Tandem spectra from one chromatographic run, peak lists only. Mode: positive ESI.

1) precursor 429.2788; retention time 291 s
m/z | 91.056 | 113.050 | 120.085 | 127.004 | 130.074 | 135.115 | 137.097 | 145.102 | 155.067 | 159.121 | 171.113 | 173.101 | 174.976 | 183.098 | 189.164 | 199.145 | 241.190 | 249.152 | 254.203 | 257.193 | 303.170 | 352.867 | 411.281 | 411.992 | 413.298 | 414.293 | 427.092 | 429.277
intensity | 7 | 6 | 6 | 6 | 7 | 14 | 14 | 22 | 8 | 12 | 7 | 6 | 6 | 7 | 8 | 7 | 15 | 9 | 7 | 9 | 8 | 7 | 11 | 7 | 61 | 7 | 7 | 100

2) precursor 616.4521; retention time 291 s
m/z | 89.060 | 117.089 | 204.971 | 232.919 | 243.938 | 248.919 | 267.936 | 274.928 | 285.956 | 289.942 | 291.210 | 291.929 | 292.914 | 309.953 | 313.163 | 327.960 | 329.959 | 331.948 | 349.973 | 351.953 | 393.966 | 413.980 | 455.982 | 493.193 | 511.191 | 540.000 | 558.006 | 573.283
intensity | 57 | 100 | 41 | 42 | 77 | 37 | 56 | 53 | 54 | 58 | 38 | 39 | 46 | 49 | 48 | 38 | 45 | 78 | 43 | 51 | 53 | 38 | 76 | 46 | 42 | 79 | 41 | 46

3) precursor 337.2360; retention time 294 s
m/z | 84.082 | 107.048 | 156.973 | 157.093 | 159.068 | 160.123 | 161.048 | 172.019 | 180.102 | 201.095 | 214.024 | 250.248 | 252.101 | 259.120 | 269.116 | 280.145 | 295.183 | 296.119 | 300.082 | 303.176 | 316.140 | 320.235 | 323.145 | 324.061 | 327.054 | 331.201 | 335.171 | 335.220
intensity | 44 | 48 | 37 | 37 | 44 | 35 | 60 | 56 | 34 | 39 | 48 | 35 | 35 | 45 | 61 | 35 | 56 | 50 | 44 | 35 | 39 | 39 | 42 | 35 | 58 | 35 | 37 | 100

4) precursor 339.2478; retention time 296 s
m/z | 99.979 | 123.114 | 140.086 | 145.100 | 152.978 | 161.130 | 173.011 | 187.122 | 191.177 | 203.100 | 207.849 | 211.145 | 215.212 | 225.026 | 242.742 | 253.194 | 302.109 | 304.052 | 307.196 | 317.142 | 319.234 | 323.238 | 325.017 | 330.165 | 337.103 | 337.185 | 339.246
intensity | 2 | 2 | 3 | 3 | 2 | 4 | 2 | 2 | 2 | 2 | 2 | 3 | 2 | 2 | 2 | 2 | 3 | 2 | 3 | 3 | 2 | 2 | 2 | 2 | 56 | 2 | 100

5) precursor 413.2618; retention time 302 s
m/z | 84.043 | 109.066 | 128.040 | 146.108 | 152.019 | 165.083 | 171.222 | 177.049 | 187.096 | 189.051 | 210.921 | 223.142 | 256.994 | 267.151 | 271.229 | 282.964 | 294.989 | 297.049 | 300.954 | 304.001 | 320.249 | 321.126 | 334.995 | 374.031 | 401.494 | 411.194 | 411.244 | 413.260
intensity | 9 | 8 | 9 | 8 | 7 | 10 | 8 | 8 | 8 | 8 | 8 | 8 | 8 | 7 | 7 | 9 | 8 | 9 | 9 | 8 | 7 | 8 | 7 | 8 | 7 | 10 | 100 | 77

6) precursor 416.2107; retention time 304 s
m/z | 119.085 | 120.090 | 135.080 | 281.140
intensity | 100 | 8 | 19 | 5

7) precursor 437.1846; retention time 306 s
m/z | 97.989 | 105.032 | 147.114 | 153.150 | 157.013 | 157.052 | 157.099 | 180.979 | 185.138 | 189.158 | 197.126 | 205.157 | 251.060 | 267.208 | 291.165 | 295.018 | 309.680 | 322.899 | 331.958 | 337.260 | 347.177 | 352.880 | 373.215 | 374.048 | 378.048 | 417.091 | 434.397 | 437.190
intensity | 5 | 4 | 10 | 6 | 4 | 5 | 4 | 5 | 6 | 4 | 4 | 6 | 4 | 4 | 4 | 4 | 4 | 4 | 4 | 4 | 6 | 5 | 4 | 4 | 4 | 4 | 4 | 100

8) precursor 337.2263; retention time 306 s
m/z | 86.059 | 95.087 | 128.011 | 150.092 | 155.053 | 169.013 | 188.849 | 189.068 | 218.191 | 229.071 | 232.910 | 234.094 | 235.008 | 241.991 | 259.946 | 261.325 | 266.953 | 289.154 | 308.992 | 312.200 | 316.008 | 318.229 | 327.006 | 328.008 | 328.697 | 329.681 | 335.147 | 335.220
intensity | 52 | 100 | 57 | 70 | 83 | 48 | 48 | 60 | 65 | 40 | 42 | 52 | 60 | 50 | 45 | 65 | 55 | 70 | 93 | 42 | 45 | 62 | 62 | 65 | 62 | 78 | 55 | 93

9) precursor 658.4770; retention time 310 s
m/z | 99.083 | 117.091 | 124.082 | 155.008 | 175.132 | 176.131 | 210.088 | 226.076 | 233.174 | 234.188 | 282.027 | 288.933 | 291.213 | 299.138 | 349.255 | 371.113 | 403.182 | 465.331 | 479.920 | 490.781 | 499.157 | 499.403 | 545.234 | 547.030 | 559.175 | 598.101 | 616.587 | 636.992
intensity | 11 | 62 | 12 | 10 | 100 | 9 | 15 | 9 | 25 | 11 | 8 | 9 | 25 | 14 | 37 | 10 | 9 | 16 | 8 | 9 | 8 | 9 | 8 | 8 | 10 | 10 | 14 | 8

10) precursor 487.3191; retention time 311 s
m/z | 123.111 | 140.068 | 152.080 | 162.094 | 162.115 | 203.108 | 227.136 | 345.226 | 349.104 | 357.283 | 407.160 | 409.166 | 411.193 | 413.239 | 423.276 | 426.751 | 431.209 | 432.256 | 438.259 | 444.041 | 449.150 | 449.200 | 449.261 | 464.217 | 465.225 | 469.130 | 485.304 | 487.321
intensity | 11 | 8 | 9 | 10 | 12 | 11 | 9 | 8 | 10 | 11 | 17 | 9 | 15 | 14 | 9 | 12 | 8 | 15 | 15 | 11 | 8 | 9 | 17 | 11 | 12 | 8 | 8 | 100

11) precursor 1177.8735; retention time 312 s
m/z | 339.265 | 357.275 | 358.279 | 359.282 | 375.286 | 785.587 | 786.589 | 787.592
intensity | 3 | 100 | 26 | 3 | 12 | 36 | 20 | 5

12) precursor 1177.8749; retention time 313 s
m/z | 357.275 | 358.279 | 359.282 | 375.285 | 785.586 | 786.589 | 787.592
intensity | 100 | 25 | 3 | 10 | 31 | 18 | 5

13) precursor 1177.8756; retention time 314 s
m/z | 215.176 | 247.165 | 357.276 | 358.279 | 359.282 | 375.285 | 376.293 | 785.588 | 786.587 | 787.589
intensity | 4 | 3 | 100 | 28 | 4 | 10 | 6 | 37 | 15 | 6

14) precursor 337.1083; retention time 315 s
m/z | 107.086 | 123.079 | 133.064 | 140.997 | 145.092 | 163.108 | 167.066 | 173.129 | 184.100 | 195.015 | 203.063 | 204.031 | 243.016 | 251.163 | 257.002 | 277.103 | 291.098 | 293.142 | 299.171 | 310.884 | 313.105 | 316.144 | 317.193 | 328.926 | 335.221
intensity | 16 | 12 | 21 | 16 | 17 | 15 | 22 | 11 | 14 | 11 | 12 | 12 | 12 | 19 | 15 | 15 | 12 | 16 | 17 | 12 | 15 | 20 | 15 | 14 | 100

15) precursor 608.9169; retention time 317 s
m/z | 135.116 | 161.131 | 163.144 | 189.160 | 215.175 | 247.168 | 275.196 | 357.276 | 358.280 | 359.278 | 395.221 | 396.233 | 412.275 | 413.230 | 414.234 | 421.289 | 421.774 | 431.243 | 447.236 | 449.253 | 450.253 | 467.261 | 468.271 | 590.402 | 599.406 | 599.910 | 600.422 | 608.914
intensity | 5 | 4 | 7 | 4 | 4 | 9 | 4 | 100 | 16 | 4 | 8 | 4 | 9 | 27 | 9 | 5 | 4 | 39 | 6 | 45 | 10 | 25 | 10 | 6 | 8 | 14 | 4 | 54

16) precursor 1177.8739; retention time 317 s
m/z | 339.265 | 357.276 | 358.279 | 359.280 | 375.286 | 785.584 | 786.588 | 787.596
intensity | 6 | 100 | 22 | 4 | 15 | 41 | 21 | 5

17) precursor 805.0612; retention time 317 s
m/z | 357.275 | 358.279 | 413.262 | 414.265 | 415.278 | 416.281 | 433.289 | 434.291 | 449.252 | 607.406 | 607.912 | 608.414 | 608.917 | 609.419
intensity | 15 | 4 | 54 | 16 | 100 | 25 | 22 | 5 | 4 | 4 | 3 | 12 | 7 | 4

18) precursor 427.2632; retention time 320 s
m/z | 80.953 | 84.041 | 85.102 | 95.084 | 97.108 | 98.993 | 140.066 | 150.135 | 161.012 | 165.089 | 175.015 | 195.141 | 198.042 | 213.165 | 217.198 | 254.244 | 285.188 | 285.241 | 286.240 | 365.206 | 386.727 | 391.284 | 406.021 | 408.257 | 409.199 | 409.247 | 421.106 | 427.257
intensity | 6 | 5 | 4 | 9 | 5 | 6 | 4 | 4 | 4 | 7 | 4 | 4 | 5 | 4 | 5 | 8 | 4 | 100 | 27 | 11 | 6 | 5 | 4 | 24 | 6 | 9 | 5 | 17

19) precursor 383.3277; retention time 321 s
m/z | 83.081 | 107.084 | 123.115 | 127.114 | 133.106 | 135.114 | 143.085 | 144.093 | 159.119 | 163.147 | 165.061 | 165.131 | 177.162 | 189.160 | 201.154 | 247.208 | 256.208 | 257.234 | 283.152 | 283.239 | 299.137 | 306.144 | 316.035 | 319.061 | 355.812 | 374.219 | 381.237 | 383.325
intensity | 8 | 21 | 8 | 13 | 11 | 8 | 8 | 8 | 15 | 10 | 8 | 11 | 15 | 9 | 8 | 9 | 13 | 15 | 9 | 12 | 9 | 9 | 10 | 9 | 8 | 10 | 10 | 100

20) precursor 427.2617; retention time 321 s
m/z | 98.984 | 99.029 | 117.997 | 140.057 | 165.095 | 172.949 | 211.204 | 216.061 | 254.241 | 259.854 | 270.117 | 271.203 | 285.239 | 286.242 | 309.703 | 331.259 | 333.172 | 352.299 | 355.005 | 355.136 | 364.368 | 365.119 | 365.166 | 372.251 | 389.393 | 391.186 | 408.247 | 418.320
intensity | 4 | 4 | 4 | 4 | 4 | 4 | 4 | 8 | 14 | 4 | 4 | 4 | 100 | 20 | 4 | 4 | 4 | 4 | 4 | 6 | 5 | 5 | 4 | 4 | 4 | 4 | 9 | 4

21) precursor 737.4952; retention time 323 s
m/z | 90.062 | 97.072 | 241.130 | 282.076 | 286.248 | 297.929 | 312.993 | 326.261 | 334.205 | 341.878 | 381.373 | 415.010 | 436.996 | 442.991 | 444.194 | 450.770 | 512.773 | 521.380 | 537.349 | 546.545 | 586.674 | 639.288 | 665.320 | 688.903 | 713.970 | 724.035 | 732.552 | 737.498
intensity | 7 | 8 | 7 | 9 | 10 | 7 | 7 | 10 | 7 | 7 | 10 | 7 | 7 | 8 | 8 | 8 | 10 | 10 | 10 | 9 | 9 | 7 | 8 | 7 | 7 | 10 | 11 | 100

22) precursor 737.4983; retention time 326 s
m/z | 133.974 | 146.090 | 159.100 | 164.988 | 175.125 | 231.953 | 261.025 | 318.998 | 356.176 | 358.974 | 439.161 | 444.018 | 447.291 | 456.713 | 487.158 | 507.531 | 550.743 | 552.268 | 618.700 | 635.458 | 639.144 | 661.144 | 666.274 | 692.148 | 701.391 | 703.109 | 733.542 | 737.496
intensity | 1 | 1 | 1 | 1 | 1 | 1 | 1 | 1 | 1 | 1 | 1 | 1 | 2 | 1 | 1 | 1 | 1 | 1 | 1 | 1 | 1 | 1 | 1 | 1 | 1 | 1 | 1 | 100

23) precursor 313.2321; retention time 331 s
m/z | 81.070 | 95.017 | 99.081 | 99.115 | 139.115 | 149.058 | 193.076 | 203.144 | 205.121 | 208.041 | 213.161 | 222.948 | 228.028 | 254.018 | 275.178 | 281.909 | 285.359 | 293.204 | 298.937 | 306.934 | 313.232
intensity | 4 | 5 | 4 | 6 | 3 | 41 | 4 | 4 | 6 | 6 | 4 | 5 | 7 | 6 | 3 | 4 | 6 | 3 | 6 | 3 | 100

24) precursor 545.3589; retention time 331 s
m/z | 89.023 | 96.091 | 162.112 | 220.974 | 232.934 | 267.104 | 282.009 | 322.811 | 329.142 | 341.917 | 347.083 | 350.170 | 366.978 | 384.280 | 435.452 | 455.915 | 463.215 | 473.190 | 503.282 | 503.322 | 504.307 | 509.144 | 528.117 | 529.325 | 532.312 | 535.955 | 543.283 | 545.360
intensity | 7 | 9 | 8 | 7 | 6 | 8 | 6 | 6 | 11 | 10 | 12 | 6 | 13 | 6 | 7 | 6 | 8 | 6 | 6 | 16 | 11 | 10 | 10 | 8 | 7 | 8 | 9 | 100

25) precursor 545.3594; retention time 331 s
m/z | 160.035 | 162.104 | 163.092 | 217.134 | 267.063 | 270.063 | 299.011 | 299.962 | 383.752 | 389.246 | 405.421 | 418.220 | 418.718 | 421.156 | 422.186 | 456.063 | 459.930 | 460.910 | 466.119 | 473.265 | 480.959 | 487.150 | 503.354 | 507.288 | 510.991 | 524.045 | 536.161 | 545.362
intensity | 6 | 6 | 6 | 7 | 8 | 11 | 6 | 6 | 13 | 7 | 7 | 6 | 7 | 6 | 8 | 6 | 7 | 8 | 7 | 6 | 7 | 6 | 7 | 6 | 7 | 7 | 6 | 100

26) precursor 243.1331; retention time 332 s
m/z | 85.099 | 95.061 | 95.081 | 128.994 | 153.017 | 156.979 | 161.045 | 176.035 | 185.075 | 213.069 | 219.078 | 221.000 | 243.137
intensity | 8 | 10 | 8 | 6 | 5 | 10 | 7 | 8 | 8 | 9 | 6 | 8 | 100

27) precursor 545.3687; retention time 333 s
m/z | 83.082 | 85.030 | 104.017 | 165.014 | 185.972 | 191.108 | 231.050 | 240.073 | 278.076 | 279.091 | 285.906 | 308.101 | 340.917 | 349.878 | 364.331 | 399.475 | 448.234 | 448.952 | 454.704 | 459.348 | 467.259 | 469.014 | 484.306 | 486.252 | 500.231 | 514.313 | 543.254 | 543.310
intensity | 52 | 48 | 55 | 62 | 62 | 52 | 50 | 52 | 64 | 50 | 48 | 67 | 52 | 50 | 62 | 81 | 45 | 50 | 88 | 52 | 50 | 57 | 88 | 50 | 52 | 55 | 62 | 100

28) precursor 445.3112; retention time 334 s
m/z | 79.053 | 80.051 | 137.095 | 148.061 | 150.137 | 175.100 | 177.088 | 187.143 | 213.983 | 228.888 | 277.890 | 291.195 | 295.018 | 303.075 | 309.037 | 311.090 | 320.932 | 360.041 | 388.215 | 402.220 | 409.770 | 410.298 | 415.188 | 416.086 | 427.833 | 428.274 | 437.206 | 445.312
intensity | 7 | 6 | 5 | 5 | 8 | 6 | 5 | 6 | 5 | 6 | 6 | 6 | 5 | 8 | 6 | 8 | 8 | 6 | 5 | 7 | 8 | 6 | 6 | 6 | 6 | 5 | 12 | 100

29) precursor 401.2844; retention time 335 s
m/z | 83.082 | 101.068 | 113.060 | 136.920 | 171.113 | 188.101 | 198.940 | 201.930 | 211.148 | 222.152 | 229.068 | 240.128 | 247.105 | 254.111 | 261.036 | 288.144 | 289.112 | 299.180 | 303.220 | 307.158 | 313.945 | 340.241 | 359.170 | 369.022 | 373.742 | 377.125 | 382.313 | 401.286
intensity | 7 | 8 | 10 | 8 | 10 | 6 | 6 | 7 | 6 | 12 | 7 | 6 | 12 | 7 | 9 | 7 | 6 | 8 | 9 | 10 | 8 | 6 | 10 | 10 | 7 | 9 | 6 | 100

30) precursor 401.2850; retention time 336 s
m/z | 86.028 | 116.065 | 118.076 | 121.102 | 125.122 | 145.099 | 151.146 | 198.963 | 205.121 | 209.154 | 223.161 | 229.997 | 268.157 | 278.184 | 288.996 | 293.116 | 296.283 | 297.725 | 319.297 | 328.114 | 339.049 | 341.078 | 353.191 | 365.309 | 383.355 | 386.248 | 387.219 | 401.286
intensity | 7 | 7 | 6 | 9 | 13 | 9 | 8 | 6 | 8 | 6 | 6 | 7 | 5 | 7 | 6 | 7 | 8 | 6 | 5 | 7 | 8 | 10 | 7 | 5 | 10 | 6 | 11 | 100

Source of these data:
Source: Homo sapiens
Instrument: impact
Method: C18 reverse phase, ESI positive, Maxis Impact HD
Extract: ethanol-water (9:1)
Time: day 6
Material: feces
Clinical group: healthy
Title: Malawi Legume Study
